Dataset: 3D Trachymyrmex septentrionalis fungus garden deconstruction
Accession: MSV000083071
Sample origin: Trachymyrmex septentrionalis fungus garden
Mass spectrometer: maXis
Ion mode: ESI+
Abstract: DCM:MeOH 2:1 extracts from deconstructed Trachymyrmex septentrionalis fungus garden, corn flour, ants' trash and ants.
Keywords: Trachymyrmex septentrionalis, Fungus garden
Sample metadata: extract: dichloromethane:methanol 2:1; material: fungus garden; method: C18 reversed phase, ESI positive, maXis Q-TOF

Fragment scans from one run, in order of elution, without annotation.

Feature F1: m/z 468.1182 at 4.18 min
121.1034: 0.03
131.0916: 0.02
133.1101: 0.03
163.1117: 0.04
188.0744: 0.03
207.1147: 0.02
257.0669: 0.03
261.1763: 0.02
286.0858: 0.03
316.0548: 0.03
321.0919: 0.03
331.0689: 0.05
331.2019: 0.03
332.0654: 0.04
333.0813: 0.05
334.0911: 0.03
335.0188: 0.03
337.2002: 0.03
345.1620: 0.03
359.0622: 0.11
360.0773: 0.04
361.0681: 0.03
405.0731: 0.02
440.1339: 0.03
441.1118: 0.03
450.1075: 0.08
451.0977: 0.04
468.1175: 1.00

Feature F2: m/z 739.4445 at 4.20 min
133.0915: 0.03
147.0571: 0.02
178.0480: 0.03
184.0856: 0.03
213.1254: 0.03
215.0867: 0.03
220.0069: 0.04
223.1217: 0.03
231.0049: 0.02
232.0261: 0.03
232.0625: 0.03
235.1237: 0.03
287.1305: 0.02
293.2159: 0.03
306.0762: 0.02
332.1133: 0.02
349.1668: 0.03
434.1937: 0.02
470.2327: 0.02
534.1879: 0.03
622.0359: 0.03
632.9399: 0.02
721.3859: 0.04
721.4358: 0.12
722.4454: 0.04
723.4341: 0.05
737.4126: 0.02
739.4441: 1.00

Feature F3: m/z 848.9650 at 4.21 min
183.1505: 0.12
201.1182: 0.17
208.0699: 0.07
214.1373: 0.07
215.0561: 0.06
227.1200: 0.07
230.0843: 0.07
238.1317: 0.06
268.1068: 0.09
272.1567: 0.09
278.2404: 0.07
300.1531: 0.41
301.1599: 0.15
304.0988: 0.09
328.1772: 0.08
365.1540: 0.07
371.2202: 0.11
377.0763: 0.07
399.2234: 1.00
400.2238: 0.18
494.9658: 0.07
512.3043: 0.41
537.2389: 0.08
622.0286: 0.10
686.3241: 0.10
687.3286: 0.08
799.4150: 0.06
808.0209: 0.08

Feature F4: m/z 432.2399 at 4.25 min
95.0479: 0.17
107.0887: 0.13
111.0781: 0.13
135.1153: 0.12
146.1088: 0.12
149.0951: 0.34
157.0901: 0.11
163.1125: 0.33
169.1045: 0.10
189.0918: 0.13
191.1049: 0.14
195.0813: 0.11
196.1127: 0.14
209.1173: 0.73
210.1261: 0.11
217.1085: 0.13
229.1938: 0.12
242.1225: 0.55
258.1513: 0.17
275.1084: 1.00
275.2001: 0.31
276.1149: 0.14
276.1987: 0.14
293.2091: 1.00
294.2168: 0.25
413.2072: 0.15
413.2545: 0.11
432.2357: 0.43

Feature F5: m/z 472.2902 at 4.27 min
102.0947: 0.07
115.0434: 0.05
123.1198: 0.11
124.1258: 0.04
145.0506: 0.06
159.0658: 0.10
162.0754: 0.06
171.1199: 0.03
184.1711: 0.05
201.1126: 0.12
202.1059: 0.14
216.1237: 0.49
217.1308: 0.04
258.1712: 0.32
275.1113: 1.00
276.1134: 0.04
284.1878: 0.05
319.1602: 0.04
324.2177: 0.18
325.2239: 0.04
331.1800: 0.07
371.2151: 0.23
372.2202: 0.05
399.2614: 0.04
415.2442: 0.03
417.2780: 0.07
439.2617: 0.04
457.2777: 0.58

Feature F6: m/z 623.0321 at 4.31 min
125.9925: 0.04
269.9377: 0.04
287.9472: 0.05
289.9442: 0.07
290.9281: 0.05
291.9389: 0.04
329.9578: 0.04
331.9539: 0.12
333.9492: 0.04
351.9606: 0.08
353.9540: 0.06
373.9660: 0.04
393.9706: 0.22
395.9713: 0.04
411.9792: 0.04
413.9763: 0.15
415.9725: 0.14
455.9874: 0.21
457.9835: 0.06
475.9928: 0.24
477.9895: 0.40
478.9919: 0.04
540.0065: 1.00
541.0069: 0.13
558.0177: 0.34
559.0209: 0.04
623.0331: 0.93

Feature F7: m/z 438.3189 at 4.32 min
110.0690: 0.05
120.0829: 0.05
147.1211: 0.07
166.0570: 0.05
178.0838: 0.04
179.1463: 0.05
193.1037: 0.04
195.1359: 0.10
212.0591: 0.05
213.1314: 0.04
243.1410: 0.05
254.1683: 0.04
259.1599: 0.05
263.1749: 0.07
265.1452: 0.06
279.0666: 0.09
281.1711: 0.05
283.1763: 0.04
286.1955: 0.04
298.2024: 0.50
299.2128: 0.07
321.0484: 0.07
338.2325: 1.00
339.2411: 0.10
347.0495: 0.05
363.1484: 0.04
421.2682: 0.05
438.3234: 0.38

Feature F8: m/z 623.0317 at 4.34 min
269.9369: 0.04
287.9488: 0.05
289.9432: 0.06
290.9284: 0.04
291.9372: 0.04
329.9582: 0.04
331.9542: 0.14
333.9488: 0.04
351.9590: 0.10
353.9561: 0.06
373.9639: 0.04
393.9706: 0.24
395.9685: 0.03
413.9766: 0.15
415.9720: 0.15
455.9881: 0.22
457.9839: 0.06
475.9943: 0.24
477.9894: 0.41
478.9912: 0.04
540.0062: 1.00
541.0095: 0.13
558.0165: 0.36
559.0189: 0.03
623.0330: 0.99

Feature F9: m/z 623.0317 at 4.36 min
125.9930: 0.04
287.9477: 0.04
289.9439: 0.08
290.9284: 0.04
291.9404: 0.04
329.9594: 0.04
331.9542: 0.11
333.9502: 0.04
351.9615: 0.06
353.9561: 0.04
373.9632: 0.04
393.9705: 0.21
413.9763: 0.14
415.9720: 0.13
455.9860: 0.21
457.9813: 0.06
475.9949: 0.23
477.9888: 0.37
478.9841: 0.05
540.0059: 1.00
541.0081: 0.12
558.0162: 0.33
559.0189: 0.04
623.0313: 1.00

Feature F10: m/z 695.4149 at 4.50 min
119.0925: 0.02
165.1301: 0.02
183.0732: 0.02
187.0706: 0.02
189.0829: 0.02
190.0444: 0.02
213.1277: 0.02
214.1331: 0.02
220.0960: 0.05
232.0560: 0.02
239.0935: 0.03
256.0778: 0.02
325.1838: 0.02
328.1251: 0.02
340.1104: 0.02
347.1942: 0.02
350.2188: 0.02
458.1051: 0.03
470.2778: 0.02
495.2433: 0.04
502.2483: 0.02
504.5431: 0.03
539.2674: 0.02
601.2095: 0.02
637.3997: 0.03
677.4117: 0.05
693.3730: 0.05
695.4155: 1.00

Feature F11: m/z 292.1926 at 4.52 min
101.0246: 0.07
102.0973: 0.14
109.0962: 0.07
123.1193: 0.21
140.1465: 0.09
145.0481: 0.31
159.0630: 0.09
162.0517: 0.08
179.1064: 0.10
193.1201: 0.07
201.1322: 0.08
202.1093: 1.00
213.8690: 0.07
216.1243: 0.25
217.1202: 0.10
226.1055: 0.07
227.1395: 0.14
228.1254: 0.09
229.1295: 0.12
230.8881: 0.08
231.0641: 0.07
240.1191: 0.08
245.1473: 0.20
247.1677: 0.08
257.1424: 0.07
275.2004: 0.10
285.1849: 0.07
286.1871: 0.07

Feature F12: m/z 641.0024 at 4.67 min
99.0601: 0.22
100.0764: 0.24
129.0563: 0.24
132.0500: 0.24
163.1148: 0.20
184.1680: 0.35
185.0942: 0.21
202.1085: 0.19
253.0917: 0.26
255.0317: 0.22
290.0127: 0.24
323.0388: 0.29
344.0905: 0.20
351.2068: 0.27
353.2253: 0.40
372.1992: 0.21
403.1918: 0.19
420.1208: 0.29
447.2474: 0.23
497.2793: 0.23
516.9985: 0.20
517.9921: 0.23
562.0024: 0.33
582.0798: 0.20
602.0162: 1.00
603.0196: 0.56
609.3173: 0.29
641.0079: 0.74

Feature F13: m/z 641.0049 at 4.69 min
167.1730: 0.11
175.1415: 0.10
197.0825: 0.10
210.1382: 0.10
250.1762: 0.12
272.0560: 0.10
275.0638: 0.10
283.1276: 0.14
289.0283: 0.11
294.2182: 0.10
302.1026: 0.13
302.1637: 0.10
310.1301: 0.12
314.1096: 0.16
351.2124: 0.14
354.2530: 0.12
375.2038: 0.12
437.1373: 0.10
540.0114: 0.11
574.8141: 0.10
582.0009: 0.19
584.1741: 0.11
602.0246: 1.00
603.0256: 0.21
622.0208: 0.15
637.9733: 0.11
639.2070: 0.12
639.3231: 0.11

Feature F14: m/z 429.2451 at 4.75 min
109.0665: 0.03
123.0853: 0.04
124.1147: 0.07
133.0669: 0.05
143.0896: 0.05
145.0508: 0.07
156.1028: 0.03
165.0364: 0.04
175.1197: 0.05
175.1472: 0.04
184.0688: 0.03
199.0645: 0.03
199.1481: 0.03
202.1069: 0.08
203.0783: 0.04
216.1184: 0.04
221.0317: 0.04
231.0838: 0.50
232.0817: 0.05
237.0651: 0.05
242.0418: 0.03
267.9484: 0.04
312.0471: 0.04
313.0759: 0.04
411.2279: 0.16
427.1997: 0.03
427.2339: 0.05
429.2451: 1.00

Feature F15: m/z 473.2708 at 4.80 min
95.0849: 0.06
128.0650: 0.06
133.1053: 0.06
148.0721: 0.07
159.0805: 0.09
166.0599: 0.11
186.1115: 0.06
201.1626: 0.06
204.0695: 0.06
205.0815: 0.06
207.1200: 0.06
217.1042: 0.08
235.1220: 0.06
238.0805: 0.06
239.1091: 0.07
251.1415: 0.11
254.1666: 0.06
255.0579: 0.06
275.1100: 0.89
276.1161: 0.10
295.1884: 0.07
299.2148: 0.06
325.1673: 0.07
357.1395: 0.07
365.1578: 0.07
415.2643: 0.06
452.0672: 0.06
473.2666: 1.00

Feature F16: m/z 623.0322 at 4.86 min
125.9921: 0.04
269.9375: 0.04
287.9490: 0.04
289.9429: 0.07
290.9265: 0.04
291.9383: 0.05
311.9474: 0.04
329.9579: 0.04
331.9538: 0.13
333.9489: 0.03
351.9617: 0.09
352.9437: 0.03
353.9556: 0.05
373.9642: 0.04
393.9710: 0.21
395.9668: 0.04
413.9771: 0.15
415.9725: 0.15
455.9876: 0.20
457.9847: 0.06
475.9940: 0.23
477.9902: 0.36
478.9906: 0.04
540.0071: 1.00
541.0102: 0.12
558.0168: 0.34
559.0212: 0.04
623.0331: 0.92

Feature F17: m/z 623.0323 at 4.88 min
247.9327: 0.04
269.9348: 0.04
287.9472: 0.05
289.9455: 0.07
290.9270: 0.05
311.9466: 0.04
331.9536: 0.15
333.9478: 0.05
351.9616: 0.08
353.9578: 0.05
373.9627: 0.05
391.9724: 0.04
393.9701: 0.25
395.9654: 0.04
413.9771: 0.17
415.9726: 0.18
455.9880: 0.21
457.9833: 0.06
475.9936: 0.26
477.9897: 0.42
478.9912: 0.04
540.0072: 1.00
541.0092: 0.13
558.0166: 0.38
623.0330: 0.96

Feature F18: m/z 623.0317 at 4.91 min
125.9936: 0.04
269.9380: 0.03
287.9478: 0.04
289.9431: 0.07
290.9294: 0.05
309.9505: 0.04
311.9446: 0.04
329.9588: 0.04
331.9527: 0.11
333.9487: 0.05
351.9594: 0.08
353.9558: 0.05
373.9639: 0.05
391.9753: 0.04
393.9698: 0.24
395.9666: 0.04
413.9757: 0.16
415.9713: 0.13
455.9868: 0.19
457.9830: 0.07
475.9933: 0.24
477.9886: 0.37
478.9860: 0.05
540.0052: 1.00
541.0090: 0.10
558.0159: 0.36
559.0228: 0.05
623.0322: 0.94

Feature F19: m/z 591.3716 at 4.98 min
349.1825: 0.02
407.1889: 0.22
408.1925: 0.04
409.1966: 0.01
515.3538: 0.03
533.3669: 0.04
534.3718: 0.01
573.3605: 0.42
574.3644: 0.11
575.3661: 0.02
591.3717: 1.00

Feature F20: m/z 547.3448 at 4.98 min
111.1159: 0.02
206.0546: 0.02
231.0708: 0.02
245.0719: 0.02
257.0948: 0.02
257.1298: 0.02
295.0782: 0.02
305.1549: 0.08
306.1567: 0.02
311.1215: 0.02
313.1381: 0.02
363.1628: 0.55
364.1693: 0.07
365.1547: 0.02
383.1843: 0.03
389.1588: 0.04
412.1218: 0.02
443.2164: 0.02
471.3323: 0.04
487.3264: 0.02
489.3375: 0.05
490.3465: 0.02
529.3338: 0.54
530.3403: 0.12
531.3403: 0.06
545.2632: 0.02
545.3360: 0.03
547.3462: 1.00

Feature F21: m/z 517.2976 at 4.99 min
103.0290: 0.02
126.0248: 0.02
130.0469: 0.02
163.1148: 0.02
181.1227: 0.02
185.1007: 0.02
195.1111: 0.02
233.0751: 0.02
257.0693: 0.02
261.1310: 0.09
262.1366: 0.03
265.0965: 0.02
275.0736: 0.02
277.0981: 0.02
280.1884: 0.02
285.0562: 0.02
291.1087: 0.03
309.1228: 0.02
309.2121: 0.02
319.1356: 0.76
320.1412: 0.08
325.1838: 0.02
335.0922: 0.02
449.1143: 0.02
459.2890: 0.07
499.2791: 0.05
500.2883: 0.02
517.2992: 1.00

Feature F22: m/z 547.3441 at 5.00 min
305.1560: 0.05
363.1628: 0.53
364.1672: 0.09
471.3284: 0.04
489.3391: 0.05
529.3341: 0.63
530.3372: 0.18
531.3384: 0.03
547.3455: 1.00

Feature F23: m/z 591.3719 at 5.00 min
103.0361: 0.01
111.1220: 0.01
131.0750: 0.01
166.1571: 0.01
183.0310: 0.01
219.0656: 0.01
279.1087: 0.01
334.1164: 0.01
349.1921: 0.02
365.1603: 0.01
389.1724: 0.02
390.1835: 0.01
407.1898: 0.20
408.1900: 0.06
418.0701: 0.01
427.3039: 0.01
434.3206: 0.01
512.3214: 0.01
515.3523: 0.02
532.3392: 0.01
533.3018: 0.01
533.3616: 0.05
534.3610: 0.02
573.3634: 0.38
574.3627: 0.12
575.3746: 0.03
589.3538: 0.03
591.3704: 1.00

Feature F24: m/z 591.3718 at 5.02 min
349.1846: 0.02
407.1868: 0.18
408.1886: 0.04
515.3561: 0.02
516.3616: 0.01
533.3639: 0.03
534.3752: 0.01
573.3602: 0.39
574.3647: 0.11
575.3669: 0.03
591.3715: 1.00

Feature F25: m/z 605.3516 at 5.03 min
112.0912: 0.01
155.1109: 0.01
186.1177: 0.01
191.0943: 0.01
221.0780: 0.01
227.1475: 0.01
260.1529: 0.01
261.0141: 0.01
261.0614: 0.01
296.9191: 0.01
349.1930: 0.01
350.1875: 0.01
353.2093: 0.01
365.1549: 0.01
379.2285: 0.01
407.1893: 0.19
408.1895: 0.02
409.1822: 0.01
409.2136: 0.01
421.2148: 0.01
423.1475: 0.02
541.3569: 0.02
547.3445: 0.03
548.3495: 0.02
549.3596: 0.01
581.3441: 0.01
587.3318: 0.01
605.3529: 1.00

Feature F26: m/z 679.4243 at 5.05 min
103.0409: 0.01
105.0479: 0.01
133.0892: 0.02
349.1813: 0.01
495.2428: 0.03
603.3969: 0.01
621.4156: 0.03
622.4102: 0.01
659.3966: 0.01
661.4119: 0.14
662.4150: 0.03
677.4030: 0.02
679.4240: 1.00

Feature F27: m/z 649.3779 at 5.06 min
182.0832: 0.01
185.1044: 0.02
193.0710: 0.01
194.0755: 0.01
203.1181: 0.01
207.1382: 0.01
225.0638: 0.01
256.1811: 0.01
263.1351: 0.02
281.1915: 0.01
352.2031: 0.01
363.1612: 0.02
367.1748: 0.04
379.2494: 0.01
393.2114: 0.02
395.2504: 0.01
425.0490: 0.01
433.1623: 0.01
451.2207: 0.09
452.2184: 0.01
495.0887: 0.01
499.6769: 0.02
591.3665: 0.05
621.2430: 0.01
622.0300: 0.01
624.3914: 0.01
647.3635: 0.02
649.3793: 1.00

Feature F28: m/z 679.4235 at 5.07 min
495.2415: 0.05
496.2477: 0.01
603.4005: 0.01
621.4217: 0.03
622.4353: 0.01
661.4136: 0.16
662.4156: 0.05
663.4232: 0.02
679.4246: 1.00

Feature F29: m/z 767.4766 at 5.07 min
121.0635: 0.01
144.0748: 0.01
147.1031: 0.01
252.0971: 0.01
263.0631: 0.01
308.1727: 0.01
312.1661: 0.01
315.0631: 0.02
335.2209: 0.01
355.1870: 0.01
371.1799: 0.02
380.2177: 0.01
525.2944: 0.01
528.1395: 0.01
536.3641: 0.01
583.2825: 0.02
584.3077: 0.02
622.0079: 0.01
647.9194: 0.01
676.3430: 0.01
701.4194: 0.04
702.4095: 0.01
709.4634: 0.03
710.5092: 0.01
749.4620: 0.06
750.4644: 0.03
764.5291: 0.01
767.4760: 1.00

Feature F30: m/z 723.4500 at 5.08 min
333.2050: 0.01
539.2723: 0.02
665.4488: 0.01
666.4516: 0.01
705.4440: 0.08
706.4412: 0.03
707.4512: 0.01
723.4510: 1.00

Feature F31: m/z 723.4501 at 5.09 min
103.0409: 0.01
133.0851: 0.01
177.1137: 0.01
191.0911: 0.01
355.1864: 0.01
539.2681: 0.03
665.4422: 0.02
666.4417: 0.01
705.4383: 0.10
706.4407: 0.04
707.4404: 0.01
723.4500: 1.00

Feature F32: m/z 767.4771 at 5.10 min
583.3002: 0.01
584.3270: 0.01
709.4600: 0.01
749.4669: 0.06
750.4661: 0.03
767.4772: 1.00

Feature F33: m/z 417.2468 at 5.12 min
97.1071: 0.73
103.0389: 0.93
106.0350: 0.40
111.1186: 0.70
120.0766: 0.50
123.1221: 0.48
129.0949: 0.39
133.0876: 1.00
156.0088: 0.41
166.0506: 0.49
172.0833: 0.45
177.1111: 0.51
187.1080: 0.63
193.0433: 0.38
199.1270: 0.44
203.0840: 0.46
207.0511: 0.43
225.1751: 0.41
251.0695: 0.40
259.1357: 0.41
277.0981: 0.51
297.0346: 0.48
301.0798: 0.41
319.0977: 0.43
331.2164: 0.63
333.1888: 0.46
367.1782: 0.46
409.1949: 0.48

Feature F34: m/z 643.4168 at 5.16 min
333.2031: 1.00
334.2062: 0.18
335.2173: 0.10
336.2234: 0.02

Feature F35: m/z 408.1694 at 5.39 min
121.0310: 0.25
149.0609: 1.00
150.0626: 0.07
167.0715: 0.10
177.0917: 0.02
195.1025: 0.06
205.0203: 0.03
217.0833: 0.18
241.0406: 0.02
245.0708: 0.03
259.0475: 0.31
260.0533: 0.02
269.0641: 0.04
277.0587: 0.02
279.0886: 0.03
283.0888: 0.03
287.0805: 0.20
288.0831: 0.03
297.0996: 0.05
298.1060: 0.03
315.1111: 0.32
316.1140: 0.07
333.1206: 0.04

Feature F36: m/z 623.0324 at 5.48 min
204.9725: 0.04
269.9349: 0.04
283.0189: 0.07
287.9481: 0.04
289.9434: 0.05
290.9265: 0.05
291.9394: 0.05
331.9536: 0.09
333.9482: 0.05
351.9597: 0.09
353.9536: 0.04
373.9628: 0.04
393.9705: 0.20
395.9673: 0.04
413.9762: 0.15
415.9722: 0.14
455.9864: 0.21
457.9826: 0.05
475.9930: 0.21
477.9891: 0.34
478.9900: 0.04
540.0046: 0.99
541.0075: 0.11
558.0155: 0.34
559.0176: 0.05
623.0319: 1.00

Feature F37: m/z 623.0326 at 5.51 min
283.0185: 0.04
287.9482: 0.04
289.9445: 0.07
290.9292: 0.04
291.9381: 0.04
311.9460: 0.04
318.2995: 0.12
329.9585: 0.05
331.9535: 0.11
333.9510: 0.04
351.9624: 0.07
353.9566: 0.06
373.9637: 0.04
391.9778: 0.04
393.9692: 0.25
395.9669: 0.05
413.9760: 0.15
415.9722: 0.13
455.9868: 0.22
457.9831: 0.07
475.9944: 0.26
477.9897: 0.39
478.9894: 0.04
540.0066: 0.97
541.0076: 0.10
558.0165: 0.35
559.0173: 0.05
623.0316: 1.00

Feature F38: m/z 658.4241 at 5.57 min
127.0326: 0.12
185.0987: 0.24
186.1061: 0.64
187.1127: 0.03
188.1047: 0.02
207.0932: 0.02
230.0955: 1.00
231.0993: 0.13
232.0947: 0.02
331.1853: 0.14
332.1868: 0.06
347.1537: 0.04
353.1706: 0.05
365.1657: 0.15
366.1593: 0.03
369.1946: 0.03
473.2001: 0.03
519.3306: 0.04
522.3857: 0.03
560.3961: 0.04
563.3907: 0.03
578.4161: 0.25
579.4211: 0.09
580.4257: 0.05
614.4388: 0.06
615.4440: 0.04
622.4062: 0.05

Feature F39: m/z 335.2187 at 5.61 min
95.0859: 0.06
109.0996: 0.05
111.0832: 0.05
143.0897: 0.05
145.0465: 0.06
148.0814: 0.06
169.9920: 0.06
175.0701: 0.05
176.9870: 0.08
179.0677: 0.06
182.1186: 0.09
184.0406: 0.06
184.0943: 0.05
186.1072: 0.06
202.1096: 0.13
205.0125: 0.05
213.1132: 0.06
230.1393: 0.06
238.1426: 0.05
262.1448: 0.06
284.1875: 0.06
285.1945: 0.05
302.1094: 0.07
331.2217: 0.05
333.2014: 0.34
335.2177: 1.00

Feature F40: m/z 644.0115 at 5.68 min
95.0850: 0.03
147.0434: 0.02
150.0636: 0.02
184.9494: 0.02
186.1031: 0.04
192.0654: 0.02
223.1382: 0.02
230.0945: 0.02
242.0082: 0.02
246.2048: 0.02
259.1573: 0.02
301.1687: 0.02
303.1863: 0.03
329.1637: 0.02
331.1877: 0.06
332.1908: 0.03
333.2026: 1.00
334.2088: 0.24
335.2180: 0.33
336.0853: 0.03
336.2265: 0.07
337.0983: 0.02
337.2775: 0.03
368.1759: 0.02
385.1862: 0.02
602.0159: 0.05
644.0076: 0.05

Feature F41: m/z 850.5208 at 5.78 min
120.0816: 0.06
136.0403: 0.05
136.0739: 0.07
146.9827: 0.59
172.0742: 0.05
184.0743: 0.05
191.1114: 0.05
202.1158: 0.05
212.1006: 0.10
239.1117: 0.06
257.1267: 0.06
268.1003: 0.09
326.1921: 0.06
337.2725: 0.22
353.1751: 0.05
359.2500: 0.08
367.1607: 0.05
391.2341: 0.06
473.2940: 0.05
483.2469: 0.80
484.2510: 0.27
505.2710: 0.05
523.2647: 0.09
542.3217: 1.00
543.3265: 0.31
544.3134: 0.10
545.2667: 0.08
607.3628: 0.05

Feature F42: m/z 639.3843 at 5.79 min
293.2053: 0.03
329.1769: 0.10
330.1736: 0.04
331.1871: 1.00
332.1902: 0.14
332.3061: 0.03
333.2043: 0.37
334.2074: 0.04
383.1711: 0.03

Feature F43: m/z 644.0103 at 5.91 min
127.0311: 0.10
128.0670: 0.03
133.1038: 0.04
152.0744: 0.04
185.0986: 0.12
186.1065: 0.57
187.1061: 0.05
188.1018: 0.06
192.0433: 0.03
192.0679: 0.05
203.0802: 0.03
209.1794: 0.04
230.0961: 1.00
231.0952: 0.04
232.0925: 0.05
265.1523: 0.04
315.1879: 0.07
319.2222: 0.04
333.2017: 0.32
334.2052: 0.13
335.2230: 0.12
336.2280: 0.04
367.1781: 0.06
377.3102: 0.05
598.4327: 0.05
602.0174: 0.04
637.9587: 0.04
644.0144: 0.14

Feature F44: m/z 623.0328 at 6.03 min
269.9353: 0.03
287.9483: 0.05
289.9427: 0.06
290.9291: 0.04
291.9390: 0.05
329.9583: 0.03
331.9549: 0.11
333.9482: 0.04
351.9620: 0.08
353.9548: 0.05
373.9646: 0.04
393.9702: 0.19
395.9677: 0.04
413.9765: 0.14
415.9733: 0.13
455.9867: 0.20
457.9837: 0.07
475.9935: 0.21
477.9891: 0.36
478.9866: 0.04
540.0063: 1.00
541.0096: 0.12
558.0164: 0.33
602.0227: 0.03
623.0311: 0.93

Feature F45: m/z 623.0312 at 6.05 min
125.9923: 0.03
287.9461: 0.05
289.9429: 0.06
291.9395: 0.04
311.9480: 0.03
329.9563: 0.04
331.9515: 0.11
333.9491: 0.04
351.9597: 0.09
353.9532: 0.05
373.9648: 0.04
393.9717: 0.21
395.9635: 0.04
411.9792: 0.04
413.9753: 0.13
415.9733: 0.14
455.9869: 0.19
457.9837: 0.05
475.9934: 0.22
477.9886: 0.40
478.9872: 0.05
540.0058: 1.00
541.0059: 0.12
558.0168: 0.32
559.0211: 0.04
623.0312: 0.95

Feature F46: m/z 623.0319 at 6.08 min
287.9464: 0.04
289.9442: 0.06
291.9403: 0.04
331.9533: 0.10
351.9596: 0.09
353.9565: 0.06
373.9650: 0.05
393.9684: 0.22
395.9626: 0.04
413.9779: 0.13
415.9721: 0.15
455.9873: 0.20
457.9814: 0.05
475.9930: 0.17
477.9893: 0.40
478.9824: 0.04
540.0065: 1.00
541.0107: 0.11
558.0161: 0.35
623.0316: 0.97

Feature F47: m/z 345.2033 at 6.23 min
102.0942: 0.06
105.0367: 0.06
110.1063: 0.07
123.0468: 0.06
123.1172: 0.12
128.1099: 0.14
137.1037: 0.05
149.0366: 0.06
202.1082: 0.15
203.1359: 0.09
206.0738: 0.07
216.1243: 0.07
229.0729: 0.06
232.0573: 0.06
235.1691: 0.08
275.0786: 0.06
284.1779: 0.06
291.1481: 0.06
327.1929: 0.09
345.2005: 1.00

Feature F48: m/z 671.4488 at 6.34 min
124.0552: 0.03
180.1080: 0.04
184.0771: 0.07
209.1060: 0.02
256.2944: 0.02
259.1314: 0.02
261.1052: 0.03
261.1472: 0.06
277.1385: 0.02
289.1401: 1.00
290.1425: 0.17
313.1724: 0.05
317.2069: 0.49
318.2118: 0.10
339.1906: 0.22
340.1926: 0.05
341.1998: 0.02
344.2283: 0.02
359.2192: 0.03
375.2186: 0.03
377.2299: 0.61
378.2352: 0.14
379.2311: 0.05

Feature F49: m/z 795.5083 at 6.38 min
103.0378: 0.01
317.2100: 0.01
497.2885: 0.01
498.2887: 0.02
499.2908: 0.01
627.3180: 0.01
737.5034: 0.01
738.4937: 0.01
795.5070: 1.00

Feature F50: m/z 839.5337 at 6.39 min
95.0853: 0.01
184.0823: 0.01
317.2056: 0.01
351.1761: 0.01
363.1766: 0.01
497.2860: 0.01
575.5080: 0.01
773.4639: 0.01
775.4752: 0.01
781.3747: 0.01
781.5234: 0.01
782.5366: 0.01
839.5335: 1.00

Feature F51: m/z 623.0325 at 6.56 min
269.9377: 0.04
287.9460: 0.04
289.9434: 0.07
290.9292: 0.05
291.9387: 0.05
309.9513: 0.05
311.9483: 0.04
329.9568: 0.04
331.9539: 0.12
333.9488: 0.04
351.9595: 0.08
353.9562: 0.04
373.9648: 0.04
393.9709: 0.24
395.9653: 0.04
411.9822: 0.04
413.9744: 0.14
415.9718: 0.14
455.9862: 0.21
457.9818: 0.08
475.9932: 0.24
477.9889: 0.39
478.9853: 0.05
540.0063: 1.00
541.0070: 0.13
558.0151: 0.31
559.0181: 0.04
623.0325: 1.00
